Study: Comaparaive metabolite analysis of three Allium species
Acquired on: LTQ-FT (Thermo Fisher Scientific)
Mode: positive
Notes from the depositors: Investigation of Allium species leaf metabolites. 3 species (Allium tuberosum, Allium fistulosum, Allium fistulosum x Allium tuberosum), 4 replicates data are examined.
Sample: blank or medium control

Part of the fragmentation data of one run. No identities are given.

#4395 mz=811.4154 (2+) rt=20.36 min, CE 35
mid (5–25 %): 681.037 / 722.691 / 737.462 / 787.804 / 793.247 / 1065.480 / 1164.641 / 1165.645
high (25–60 %): 680.085
top (> 60 %): 736.576

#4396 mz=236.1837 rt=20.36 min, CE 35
low (≤ 5 %): 221.070
mid (5–25 %): 151.129
high (25–60 %): 86.099
top (> 60 %): 166.081

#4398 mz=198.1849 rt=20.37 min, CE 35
mid (5–25 %): 85.098 / 157.104
high (25–60 %): 67.052 / 79.043 / 100.123 / 125.124 / 156.179 / 180.148
top (> 60 %): 81.103 / 107.148

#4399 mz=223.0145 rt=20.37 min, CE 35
mid (5–25 %): 152.092 / 209.012
top (> 60 %): 207.060

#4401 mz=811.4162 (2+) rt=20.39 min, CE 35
mid (5–25 %): 666.051 / 722.700 / 793.529 / 1165.535
high (25–60 %): 679.919 / 680.526 / 788.149 / 1164.558
top (> 60 %): 736.361 / 737.067

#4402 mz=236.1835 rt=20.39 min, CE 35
low (≤ 5 %): 221.057
mid (5–25 %): 151.063
high (25–60 %): 86.096 / 87.087
top (> 60 %): 166.084

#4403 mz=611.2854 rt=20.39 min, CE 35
mid (5–25 %): 195.161 / 399.332 / 437.184 / 579.269
high (25–60 %): 397.227 / 448.226 / 450.317 / 578.278
top (> 60 %): 398.262 / 449.261

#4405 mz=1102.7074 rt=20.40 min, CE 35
mid (5–25 %): 485.239 / 486.162 / 607.341 / 647.309 / 892.412 / 1044.534
high (25–60 %): 648.425 / 665.293 / 1084.569
top (> 60 %): 666.358

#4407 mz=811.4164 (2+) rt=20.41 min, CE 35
mid (5–25 %): 722.617 / 737.491 / 787.856 / 788.634 / 801.808 / 1164.499 / 1165.495
high (25–60 %): 679.807 / 680.498
top (> 60 %): 736.600

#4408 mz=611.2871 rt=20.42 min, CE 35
mid (5–25 %): 195.114 / 366.257 / 399.293 / 437.299
high (25–60 %): 397.253 / 448.227 / 450.208 / 578.304
top (> 60 %): 398.280 / 449.241

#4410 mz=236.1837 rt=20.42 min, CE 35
low (≤ 5 %): 221.190
mid (5–25 %): 87.084 / 151.136
high (25–60 %): 86.120
top (> 60 %): 166.114

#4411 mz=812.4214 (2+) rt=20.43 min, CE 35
mid (5–25 %): 666.869 / 681.511 / 737.956 / 789.032 / 794.145 / 802.737 / 1165.539 / 1166.568
high (25–60 %): 680.618
top (> 60 %): 737.217

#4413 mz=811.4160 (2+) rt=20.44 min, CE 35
mid (5–25 %): 665.859 / 666.525 / 681.004 / 722.646 / 737.474 / 788.130 / 1164.545 / 1165.583
high (25–60 %): 680.072
top (> 60 %): 736.606

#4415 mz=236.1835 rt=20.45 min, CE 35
low (≤ 5 %): 221.119
mid (5–25 %): 151.148
top (> 60 %): 166.055

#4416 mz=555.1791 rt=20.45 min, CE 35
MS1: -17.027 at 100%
mid (5–25 %): 467.095 / 499.353
high (25–60 %): 356.109 / 370.947 / 519.681 / 534.803 / 536.766 / 539.857 / 548.576
top (> 60 %): 371.941

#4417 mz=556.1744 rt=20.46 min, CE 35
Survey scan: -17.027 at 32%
mid (5–25 %): 435.079 / 524.971 / 527.793 / 539.206
high (25–60 %): 330.915 / 373.045 / 509.761 / 538.245 / 540.857
top (> 60 %): 541.921

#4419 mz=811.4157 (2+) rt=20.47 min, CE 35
mid (5–25 %): 665.852 / 666.642 / 680.985 / 722.613 / 1165.624
high (25–60 %): 788.189 / 1164.563
top (> 60 %): 680.061 / 736.414 / 737.038

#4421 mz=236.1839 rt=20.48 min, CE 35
mid (5–25 %): 87.101 / 151.157
high (25–60 %): 86.075
top (> 60 %): 166.142

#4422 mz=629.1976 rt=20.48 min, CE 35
high (25–60 %): 223.230 / 224.215 / 356.039 / 579.503 / 582.864 / 593.919 / 613.704
top (> 60 %): 371.079 / 372.046 / 573.588

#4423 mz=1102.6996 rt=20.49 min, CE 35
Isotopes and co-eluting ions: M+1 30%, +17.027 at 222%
mid (5–25 %): 485.297 / 486.290 / 647.200 / 648.325 / 892.413 / 893.418 / 1044.512
high (25–60 %): 665.279 / 1084.503
top (> 60 %): 666.312

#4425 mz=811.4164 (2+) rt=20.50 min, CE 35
mid (5–25 %): 665.774 / 666.511 / 722.623 / 737.518 / 788.049 / 793.245 / 1164.526 / 1165.509
high (25–60 %): 680.106
top (> 60 %): 736.583

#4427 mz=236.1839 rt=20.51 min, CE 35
low (≤ 5 %): 221.231
mid (5–25 %): 151.167
high (25–60 %): 86.121
top (> 60 %): 166.043

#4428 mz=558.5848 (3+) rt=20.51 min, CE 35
mid (5–25 %): 456.503 / 461.764 / 471.136 / 503.460 / 509.396 / 543.931 / 546.401 / 547.225
top (> 60 %): 462.437 / 471.757

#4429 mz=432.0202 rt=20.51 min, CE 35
low (≤ 5 %): 348.385 / 374.821
mid (5–25 %): 417.176 / 422.889
high (25–60 %): 400.147 / 413.065 / 414.148 / 415.998
top (> 60 %): 399.056 / 414.997

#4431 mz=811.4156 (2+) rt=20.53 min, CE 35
mid (5–25 %): 666.114 / 681.038 / 722.578 / 793.619 / 1165.527
high (25–60 %): 788.130 / 1164.548
top (> 60 %): 680.088 / 736.345 / 737.068

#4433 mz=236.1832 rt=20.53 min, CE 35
low (≤ 5 %): 221.123
mid (5–25 %): 151.088
high (25–60 %): 86.098 / 87.096
top (> 60 %): 166.168

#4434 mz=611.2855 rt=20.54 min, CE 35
mid (5–25 %): 195.123 / 366.261 / 399.346 / 437.246 / 450.265
high (25–60 %): 397.327 / 448.255 / 578.235
top (> 60 %): 398.291 / 449.247

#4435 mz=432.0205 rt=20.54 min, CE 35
mid (5–25 %): 372.876 / 386.154 / 416.985 / 423.080
high (25–60 %): 399.051 / 400.071 / 413.166 / 414.190 / 416.102
top (> 60 %): 415.052

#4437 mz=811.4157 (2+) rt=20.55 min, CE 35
mid (5–25 %): 666.557 / 722.646 / 737.517 / 788.134 / 801.688 / 1065.495 / 1164.557 / 1165.573
high (25–60 %): 680.103
top (> 60 %): 736.598

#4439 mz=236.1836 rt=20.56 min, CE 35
low (≤ 5 %): 221.064
mid (5–25 %): 151.133
high (25–60 %): 86.104 / 87.124
top (> 60 %): 166.061

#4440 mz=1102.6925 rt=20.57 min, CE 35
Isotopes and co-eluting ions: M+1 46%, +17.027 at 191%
mid (5–25 %): 486.281 / 607.366 / 647.334 / 892.424 / 971.494 / 1044.221
high (25–60 %): 648.372 / 1084.636
top (> 60 %): 665.253 / 666.263

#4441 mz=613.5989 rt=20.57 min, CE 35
low (≤ 5 %): 449.270
mid (5–25 %): 448.187
top (> 60 %): 558.091

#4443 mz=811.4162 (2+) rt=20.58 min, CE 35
mid (5–25 %): 666.513 / 681.075 / 722.640 / 737.505 / 787.806 / 788.532 / 1164.601 / 1165.554
high (25–60 %): 680.107
top (> 60 %): 736.598

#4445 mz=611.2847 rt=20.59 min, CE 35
mid (5–25 %): 195.014 / 366.230 / 399.365 / 437.122 / 450.227
high (25–60 %): 397.244 / 448.169 / 578.227
top (> 60 %): 398.229 / 449.215

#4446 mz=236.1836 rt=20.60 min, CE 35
mid (5–25 %): 87.110 / 151.112
high (25–60 %): 86.113
top (> 60 %): 166.093

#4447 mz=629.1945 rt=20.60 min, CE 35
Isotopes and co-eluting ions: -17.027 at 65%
mid (5–25 %): 583.539
high (25–60 %): 223.065 / 355.100 / 356.035 / 445.947 / 548.812 / 573.408 / 610.715
top (> 60 %): 370.943 / 371.898

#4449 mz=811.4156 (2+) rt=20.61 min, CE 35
mid (5–25 %): 666.049 / 681.114 / 722.651 / 737.523 / 788.082 / 801.634 / 1164.522 / 1165.495
high (25–60 %): 680.098
top (> 60 %): 736.551

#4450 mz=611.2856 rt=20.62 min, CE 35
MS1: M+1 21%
mid (5–25 %): 195.119 / 366.222 / 399.383 / 437.179 / 450.266
high (25–60 %): 397.271 / 448.174 / 578.225
top (> 60 %): 398.287 / 449.226

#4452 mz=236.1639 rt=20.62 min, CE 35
mid (5–25 %): 87.120 / 151.161
high (25–60 %): 86.095
top (> 60 %): 166.042

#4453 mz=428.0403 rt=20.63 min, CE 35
mid (5–25 %): 278.137 / 315.006 / 369.075 / 386.937 / 396.886 / 404.661 / 409.767 / 410.970
high (25–60 %): 413.072
top (> 60 %): 412.011

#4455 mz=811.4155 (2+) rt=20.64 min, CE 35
mid (5–25 %): 681.012 / 722.637 / 737.517 / 787.846 / 788.611 / 1065.492 / 1164.501 / 1165.523
high (25–60 %): 680.067
top (> 60 %): 736.609

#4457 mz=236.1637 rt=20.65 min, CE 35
low (≤ 5 %): 221.198
mid (5–25 %): 151.085
high (25–60 %): 86.079 / 87.119
top (> 60 %): 166.073

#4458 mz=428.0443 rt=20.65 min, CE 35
mid (5–25 %): 185.073 / 233.936 / 278.187 / 339.237 / 384.006 / 395.922 / 410.035 / 411.075
top (> 60 %): 412.030 / 412.986

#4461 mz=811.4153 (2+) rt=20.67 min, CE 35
mid (5–25 %): 666.011 / 681.036 / 722.624 / 1164.557 / 1165.565 / 1221.530
high (25–60 %): 788.112
top (> 60 %): 680.072 / 736.309 / 737.025

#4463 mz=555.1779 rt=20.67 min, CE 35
high (25–60 %): 355.826 / 458.726 / 508.801 / 519.835 / 534.862 / 540.148
top (> 60 %): 371.063 / 372.052 / 536.464 / 538.310

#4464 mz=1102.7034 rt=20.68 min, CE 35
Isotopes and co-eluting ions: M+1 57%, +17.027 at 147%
mid (5–25 %): 485.344 / 486.249 / 607.311 / 647.293 / 892.202
high (25–60 %): 648.411 / 1044.522 / 1084.731
top (> 60 %): 665.324 / 666.340

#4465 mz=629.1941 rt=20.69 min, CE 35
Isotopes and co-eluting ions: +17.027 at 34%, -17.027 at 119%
high (25–60 %): 223.042 / 355.125 / 356.065 / 370.966 / 549.383 / 573.540 / 582.868 / 587.727 / 593.635
top (> 60 %): 371.935

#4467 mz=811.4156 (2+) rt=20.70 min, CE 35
mid (5–25 %): 666.146 / 681.020 / 722.611 / 737.510 / 788.156 / 1164.534 / 1165.580 / 1221.507
high (25–60 %): 680.104
top (> 60 %): 736.610

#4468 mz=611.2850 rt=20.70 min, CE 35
mid (5–25 %): 195.101 / 369.186 / 399.305 / 437.285 / 450.193
high (25–60 %): 397.239 / 448.201 / 578.216
top (> 60 %): 398.241 / 449.188

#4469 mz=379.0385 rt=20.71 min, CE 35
high (25–60 %): 309.988
top (> 60 %): 310.945

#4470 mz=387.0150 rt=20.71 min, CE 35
mid (5–25 %): 339.003 / 350.030 / 352.984 / 368.053
high (25–60 %): 355.975 / 368.874 / 370.932
top (> 60 %): 350.989 / 354.022 / 371.892

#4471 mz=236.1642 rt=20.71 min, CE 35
low (≤ 5 %): 221.154
mid (5–25 %): 151.042
high (25–60 %): 86.066 / 87.091
top (> 60 %): 166.177

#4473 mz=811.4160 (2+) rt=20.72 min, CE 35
mid (5–25 %): 665.861 / 680.932 / 737.425 / 787.850 / 788.473 / 1065.468 / 1164.512 / 1165.525
high (25–60 %): 680.067
top (> 60 %): 736.544

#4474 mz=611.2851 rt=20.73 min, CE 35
mid (5–25 %): 195.095 / 399.219 / 437.192 / 450.194 / 579.274
high (25–60 %): 397.235 / 448.199 / 578.262
top (> 60 %): 398.223 / 449.218

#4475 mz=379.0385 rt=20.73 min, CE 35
high (25–60 %): 309.993
top (> 60 %): 310.987

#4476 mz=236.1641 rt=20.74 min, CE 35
low (≤ 5 %): 221.214
mid (5–25 %): 151.095
high (25–60 %): 86.060
top (> 60 %): 166.141

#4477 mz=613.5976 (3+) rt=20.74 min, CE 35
mid (5–25 %): 448.223
top (> 60 %): 558.221

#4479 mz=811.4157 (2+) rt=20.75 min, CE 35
mid (5–25 %): 666.514 / 681.037 / 722.654 / 737.469 / 787.790 / 788.599 / 1164.458 / 1165.492
high (25–60 %): 680.060
top (> 60 %): 736.590

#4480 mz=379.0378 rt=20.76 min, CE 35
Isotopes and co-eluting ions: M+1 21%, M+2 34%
high (25–60 %): 309.992
top (> 60 %): 310.984

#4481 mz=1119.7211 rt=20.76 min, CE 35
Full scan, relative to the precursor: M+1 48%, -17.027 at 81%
mid (5–25 %): 988.062
top (> 60 %): 973.260 / 1075.536 / 1105.203
